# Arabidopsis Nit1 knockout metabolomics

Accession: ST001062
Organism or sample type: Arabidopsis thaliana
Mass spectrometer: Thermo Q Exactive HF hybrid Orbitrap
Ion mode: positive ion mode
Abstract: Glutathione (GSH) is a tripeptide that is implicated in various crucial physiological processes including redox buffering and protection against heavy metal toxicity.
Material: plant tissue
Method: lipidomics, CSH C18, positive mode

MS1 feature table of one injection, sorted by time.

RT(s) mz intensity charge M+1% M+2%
250 904.600 1.9e6 - - -
250 190.885 1.0e6 - - -
250 186.372 8.5e5 - - -
250 186.377 5.7e5 - - -
250 143.369 2.8e6 - - -
250 188.631 2.2e6 - - -
250 143.373 1.8e6 - - -
250 415.225 1.6e6 1 31 -
250 789.543 1.6e6 - - -
250 190.879 1.5e6 - - -
250 188.637 1.5e6 - - -
250 313.274 1.4e6 - - -
250 832.609 1.4e6 1 77 -
250 727.492 1.3e6 - - -
250 143.620 1.2e6 - - -
250 467.278 1.1e6 - - -
250 188.882 1.1e6 - - -
250 143.624 7.6e5 - - -
250 188.888 6.8e5 - - -
250 783.456 6.1e5 - - -
250 489.262 5.9e5 - - -
250 866.578 5.6e5 - - -
250 184.074 4.9e5 - - -
250 304.206 4.5e5 - - -
250 686.476 2.0e6 1 49 -
250 670.470 1.6e6 1 38 -
250 551.426 6.1e5 - - -
251 810.540 8.9e5 - - -
251 435.360 4.0e5 - - -
251 209.081 3.9e5 - - -
251 822.566 3.6e5 - - -
252 772.548 1.5e6 1 50 -
252 749.520 3.6e6 1 51 -
252 191.890 2.5e6 - - -
252 599.505 1.8e6 1 42 -
252 787.477 1.3e6 1 47 -
252 836.627 1.1e6 - - -
252 192.135 9.0e5 - - -
252 340.358 6.5e5 - - -
252 793.559 4.0e6 - - -
252 191.884 3.9e6 - - -
252 307.227 2.7e6 - - -
252 788.545 2.2e6 - - -
252 604.493 1.4e6 - - -
252 731.512 1.3e6 - - -
252 146.864 1.1e6 - - -
252 146.868 6.7e5 - - -
252 233.190 6.2e5 - - -
252 192.872 3.5e5 - - -
252 147.115 3.3e5 - - -
254 257.211 2.7e6 - - -
254 780.151 2.6e6 - - -
254 780.938 1.9e6 - - -
254 125.000 1.4e6 - - -
254 439.379 2.7e6 - - -
254 195.888 4.8e5 - - -
255 803.537 2.8e6 - - -
256 961.589 2.2e6 - - -
256 239.405 5.4e5 - - -
256 686.477 2.5e6 - - -
256 239.154 5.2e5 - - -
257 429.373 1.8e6 - - -
257 819.572 3.8e6 - - -
257 451.358 2.8e6 - - -
257 792.971 2.8e6 - - -
257 862.642 2.1e6 1 63 -
257 503.374 1.9e6 - - -
257 153.619 1.5e6 - - -
257 543.405 1.2e6 - - -
257 153.368 3.2e6 - - -
257 337.274 3.1e6 - - -
257 757.523 3.0e6 1 60 -
257 333.243 3.0e6 - - -
257 153.372 2.4e6 - - -
257 630.509 2.0e6 - - -
257 153.622 9.3e5 - - -
257 353.269 8.4e5 - - -
257 497.311 7.9e5 - - -
257 489.358 7.2e5 - - -
257 517.390 7.0e5 - - -
257 198.890 6.0e5 - - -
258 304.208 1.9e6 - - -
258 261.221 1.5e6 - - -
259 850.597 3.5e6 1 59 -
259 417.315 1.5e6 - - -
259 425.802 3.8e6 2 52 -
259 813.493 7.2e5 - - -
259 143.369 5.7e5 - - -
260 236.074 8.4e5 - - -
260 190.629 7.9e5 - - -
260 199.189 1.8e6 - - -
260 767.484 1.5e6 1 46 -
260 822.601 1.4e6 - - -
260 190.880 3.7e5 - - -
261 790.562 1.7e6 - - -
261 443.389 5.7e5 - - -
261 171.149 5.0e5 - - -
261 767.546 2.1e6 - - -
261 857.517 1.2e6 1 48 -
261 918.615 1.0e6 - - -
261 447.348 9.0e5 - - -
261 778.540 8.9e5 - - -
261 143.873 7.9e5 - - -
261 213.136 6.6e5 - - -
261 786.506 5.1e5 - - -
261 585.452 4.3e5 - - -
261 213.143 4.3e5 - - -
261 201.639 3.9e5 - - -
261 954.614 3.3e5 - - -
261 597.488 2.4e6 1 42 -
261 143.877 5.7e5 - - -
261 556.458 5.0e5 - - -
262 184.624 3.9e6 - - -
262 184.629 2.6e6 2 12 -
262 184.874 1.7e6 - - -
262 184.880 1.2e6 - - -
262 185.125 4.1e5 - - -
262 825.614 3.6e5 - - -
263 752.523 3.4e6 1 54 -
263 641.515 2.0e6 1 50 -
263 774.565 7.4e5 - - -
263 538.219 3.5e5 - - -
263 716.569 2.4e6 1 39 -
264 549.488 1.1e6 1 36 -
264 944.631 8.5e5 1 55 -
264 925.533 5.9e5 1 75 40
264 376.343 4.1e5 - - -
264 721.503 3.6e5 - - -
264 760.488 3.7e6 1 46 12
264 930.616 1.3e6 1 51 23
264 182.631 4.8e5 - - -
264 341.306 3.6e5 - - -
264 862.572 3.5e5 - - -
264 771.564 3.4e5 - - -
264 798.522 3.0e6 - - -
264 935.572 2.6e6 1 50 21
264 411.786 1.4e6 2 66 -
264 949.587 1.3e6 1 40 -
264 702.508 9.5e5 1 44 -
264 247.167 4.8e5 - - -
264 759.503 3.8e5 - - -
264 813.492 3.8e5 1 51 -
264 702.552 3.5e5 - - -
264 182.637 3.2e5 - - -
265 785.519 1.4e6 - - -
265 911.572 9.8e5 1 46 -
265 772.506 4.2e5 - - -
265 959.572 3.4e5 - - -
265 214.080 1.2e6 - - -
265 214.078 1.2e6 - - -
265 144.175 3.3e5 - - -
266 905.580 1.2e6 1 43 -
266 601.520 1.1e6 1 43 11
266 300.145 9.0e5 - - -
266 156.113 8.1e5 - - -
266 325.221 6.9e5 - - -
266 187.058 4.8e5 - - -
266 728.525 4.7e5 - - -
266 861.550 4.4e5 - - -
266 129.102 4.2e5 - - -
266 717.231 4.2e5 - - -
266 782.499 1.2e6 1 48 12
266 878.577 9.4e5 1 64 -
266 366.264 9.0e5 - - -
266 883.532 5.8e5 1 52 11
266 716.231 5.0e5 - - -
266 159.011 5.0e5 - - -
266 228.105 4.7e5 - - -
266 718.229 3.6e5 - - -
267 808.550 2.6e6 1 48 15
267 436.343 8.6e5 1 32 -
267 413.267 5.5e5 1 38 -
267 770.491 5.0e5 - - -
267 404.778 3.8e6 2 52 -
267 324.217 3.3e6 - - -
267 700.493 2.8e6 1 38 -
267 301.141 2.6e6 1 15 -
267 242.121 5.4e5 - - -
267 722.475 4.8e5 1 46 -
268 767.508 1.0e6 1 44 -
268 219.048 6.0e5 - - -
268 214.106 4.8e5 - - -
268 862.572 4.1e6 1 52 17
268 762.553 3.9e6 1 50 -
268 778.537 2.2e6 1 41 -
268 236.168 1.7e6 - - -
268 666.547 6.7e5 1 45 -
268 478.390 5.8e5 - - -
268 770.579 5.5e5 1 51 -
268 903.565 5.5e5 - - -
268 867.528 5.4e5 - - -
268 563.468 5.4e5 - - -
268 790.585 4.9e5 - - -
268 258.098 4.7e5 - - -
268 561.489 3.9e5 - - -
268 194.121 3.4e5 - - -
268 191.071 3.2e5 - - -
269 531.408 1.6e6 1 39 -
269 771.504 1.0e6 - - -
269 217.089 9.5e5 - - -
269 715.511 8.0e5 1 24 -
269 791.482 5.1e5 - - -
269 212.075 3.6e5 - - -
269 141.001 3.9e6 - - -
269 216.095 9.9e5 - - -
269 233.112 5.4e5 - - -
269 359.316 3.6e5 - - -
270 200.074 6.2e5 - - -
270 630.511 6.1e5 1 54 -
270 698.501 8.7e5 1 52 -
270 599.505 7.1e5 1 50 -
270 467.277 3.5e5 - - -
271 881.523 2.9e6 1 55 17
271 191.383 8.5e5 - - -
271 906.617 6.0e5 - - -
271 417.240 6.0e5 - - -
271 592.502 5.8e5 - - -
271 281.165 5.6e5 - - -
271 191.389 5.6e5 - - -
271 727.512 5.2e5 - - -
271 186.876 5.0e5 - - -
271 786.505 2.0e6 1 49 -
271 191.133 2.0e6 - - -
271 143.873 1.8e6 - - -
271 970.647 1.5e6 1 57 14
271 191.138 1.3e6 - - -
271 143.877 1.1e6 - - -
271 903.490 9.8e5 1 54 32
271 834.623 9.3e5 1 64 -
271 424.794 9.3e5 2 53 -
271 791.555 9.2e5 - - -
271 788.547 8.8e5 1 54 -
271 144.124 7.4e5 - - -
271 812.582 6.6e5 - - -
271 729.509 5.5e5 - - -
271 785.471 4.7e5 - - -
271 144.128 4.3e5 - - -
271 935.553 3.8e5 - - -
271 304.209 3.8e5 - - -
271 659.434 3.7e5 2 55 -
271 626.537 3.6e5 1 38 -
271 491.277 3.4e5 - - -
271 186.881 3.2e5 - - -
271 397.347 3.8e6 1 38 -
271 214.074 4.7e5 - - -
271 142.004 3.4e5 - - -
272 861.551 1.1e6 1 76 -
272 806.577 9.1e5 1 46 -
272 445.368 4.4e5 - - -
272 403.771 3.4e5 - - -
272 601.519 3.3e6 1 43 -
272 878.578 2.7e6 1 51 -
272 784.556 1.8e6 1 72 -
272 774.564 1.6e6 1 54 -
272 726.507 1.1e6 - - -
272 476.410 1.0e6 1 41 -
272 909.500 7.9e5 1 69 -
272 429.373 5.7e5 - - -
272 646.426 5.0e5 - - -
272 806.536 4.1e5 - - -
272 919.559 4.0e5 - - -
272 951.585 3.3e5 - - -
273 688.492 4.0e6 1 42 11
273 337.274 2.3e6 1 22 -
273 572.477 8.6e5 - - -
273 417.337 6.3e5 - - -
273 905.576 4.4e5 - - -
273 385.347 1.9e6 1 29 -
273 563.468 1.5e6 1 31 -
273 309.243 1.5e6 - - -
273 192.137 1.1e6 - - -
273 938.592 7.9e5 - - -
274 571.472 2.2e6 - - -
274 192.142 7.4e5 - - -
275 184.073 3.3e6 - - -
275 189.642 1.7e6 - - -
275 756.929 1.9e6 - - -
275 125.000 9.2e5 - - -
275 311.258 8.9e5 - - -
275 233.411 8.2e5 - - -
276 782.461 3.9e6 - - -
276 573.488 3.4e6 1 32 -
276 233.153 2.0e6 - - -
276 304.210 1.8e6 - - -
276 787.581 1.3e6 - - -
276 233.405 1.3e6 - - -
276 233.161 1.2e6 - - -
277 196.146 1.3e6 - - -
277 782.953 1.0e6 - - -
278 786.529 2.1e6 1 59 -
278 782.967 1.7e6 - - -
278 891.564 1.7e6 1 40 -
278 688.491 1.9e6 - - -
279 826.596 2.0e6 1 46 -
279 339.290 7.5e5 - - -
279 570.510 2.3e6 - - -
279 413.801 1.3e6 - - -
279 781.560 8.5e5 - - -
279 806.530 6.0e5 - - -
280 337.274 3.2e6 1 19 -
280 215.088 8.3e5 - - -
280 153.872 3.7e5 - - -
280 732.517 3.3e5 - - -
280 198.641 3.4e6 - - -
280 597.488 2.9e6 1 35 -
280 963.603 2.3e6 1 54 26
280 821.589 2.3e6 - - -
280 198.647 1.9e6 - - -
280 198.892 1.7e6 - - -
280 777.553 1.4e6 - - -
280 198.897 9.6e5 - - -
280 219.048 8.1e5 - - -
280 137.370 4.2e5 - - -
280 199.143 3.3e5 - - -
281 743.485 1.0e6 - - -
281 815.507 9.1e5 - - -
281 130.162 3.3e5 - - -
281 216.096 1.2e6 - - -
281 766.560 4.8e5 - - -
281 601.520 1.2e6 1 57 -
281 171.149 5.2e5 - - -
281 242.121 4.9e5 - - -
281 359.316 3.8e5 - - -
281 186.135 3.4e5 - - -
282 718.539 2.5e6 1 38 -
282 324.217 1.5e6 - - -
282 790.560 1.5e6 1 45 -
282 778.539 4.9e5 - - -
282 773.532 4.1e5 - - -
282 179.139 3.7e5 - - -
282 816.511 3.7e5 - - -
282 188.055 4.9e5 - - -
282 852.613 3.4e5 - - -
283 736.490 2.5e6 1 37 -
283 919.559 1.1e6 1 54 -
283 681.472 8.1e5 1 50 -
283 209.081 4.1e5 - - -
283 376.343 3.2e5 - - -
283 874.640 1.3e6 1 44 -
283 191.071 3.8e5 - - -
283 769.557 8.1e5 - - -
283 714.158 3.6e5 - - -
284 573.488 3.7e6 1 43 -
284 178.629 3.7e6 - - -
284 178.874 2.3e6 - - -
284 178.879 1.6e6 - - -
284 214.102 1.0e6 - - -
284 202.143 9.5e5 - - -
284 202.149 6.0e5 - - -
284 864.618 5.1e5 - - -
284 179.125 4.8e5 - - -
284 801.612 4.7e5 - - -
284 202.394 4.7e5 - - -
284 944.647 3.8e5 - - -
286 185.127 3.5e6 2 12 -
286 754.539 2.6e6 1 44 -
286 185.133 2.4e6 - - -
286 599.503 1.7e6 1 53 -
286 185.378 1.5e6 - - -
286 185.383 1.1e6 - - -
286 643.528 6.0e5 - - -
286 886.617 5.7e5 - - -
286 860.603 5.2e5 - - -
286 854.576 2.8e6 1 55 19
286 989.618 2.5e6 1 58 19
286 704.523 1.6e6 1 40 -
286 706.538 6.0e5 - - -
287 641.515 2.8e6 1 44 -
287 837.549 1.9e6 1 66 28
287 923.516 1.4e6 1 76 -
287 425.802 1.1e6 - - -
287 885.553 9.7e5 1 56 -
287 688.493 6.6e5 1 30 -
287 589.520 6.5e5 - - -
287 848.625 5.4e5 1 75 -
287 800.538 4.6e5 - - -
287 191.071 4.4e5 - - -
287 847.606 4.3e5 - - -
287 824.581 4.3e5 - - -
287 778.536 3.8e5 - - -
287 967.580 3.7e5 - - -
287 335.259 3.3e5 - - -
287 369.352 5.2e5 - - -
287 778.564 4.6e5 - - -
288 236.168 1.8e6 - - -
288 214.100 9.1e5 - - -
288 903.564 3.2e6 1 59 21
288 760.595 9.6e5 1 51 -
288 909.539 8.5e5 1 80 42
288 937.587 8.5e5 1 44 28
288 258.098 5.6e5 - - -
288 887.568 3.6e5 - - -
289 366.264 1.2e6 1 27 -
289 436.343 8.9e5 - - -
289 156.113 8.9e5 - - -
289 784.488 8.6e5 1 53 -
289 773.518 1.2e6 1 46 10
289 769.489 9.0e5 1 48 24
289 395.368 6.1e5 1 37 -
289 228.105 5.1e5 - - -
